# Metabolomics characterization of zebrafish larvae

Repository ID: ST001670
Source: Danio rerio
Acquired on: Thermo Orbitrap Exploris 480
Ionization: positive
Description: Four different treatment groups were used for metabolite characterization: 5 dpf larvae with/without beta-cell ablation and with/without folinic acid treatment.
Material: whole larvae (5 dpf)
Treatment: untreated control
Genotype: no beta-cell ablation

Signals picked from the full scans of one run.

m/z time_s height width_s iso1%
76.088 656 8.1e4 65 -
81.045 656 6.2e5 5 -
114.066 657 5.1e5 9 -
81.045 661 6.5e5 5 -
89.107 661 7.5e5 15 -
82.053 666 1.7e5 15 -
114.066 668 5.0e5 9 -
194.118 668 2.9e5 146 -
155.154 669 1.4e5 146 -
136.062 670 3.2e5 102 -
74.096 671 2.8e5 128 6
151.097 671 9.6e4 143 -
169.170 672 1.7e5 16 -
144.982 673 2.4e5 100 -
156.042 673 1.3e5 146 -
132.102 673 1.2e5 200 -
114.066 673 5.1e5 4 -
170.129 676 1.0e5 107 -
114.066 677 5.0e5 17 -
100.112 677 2.1e5 46 -
89.107 681 6.2e5 19 -
82.053 681 1.5e5 63 -
88.076 684 2.8e5 223 -
80.037 684 9.7e4 101 -
77.091 696 7.0e5 15 -
72.081 696 5.8e5 15 -
89.107 696 5.7e5 59 -
100.112 698 2.2e5 99 -
152.118 701 1.8e5 16 9
146.980 702 1.2e5 100 -
178.123 706 1.1e5 88 -
114.066 707 4.6e5 16 -
246.206 709 5.7e5 105 14
77.091 724 6.5e5 42 -
264.217 727 1.0e5 114 -
72.081 729 6.2e5 44 -
146.165 729 1.9e5 43 8
140.002 732 4.9e5 17 -
176.139 733 2.3e5 97 9
140.002 741 5.9e5 9 -
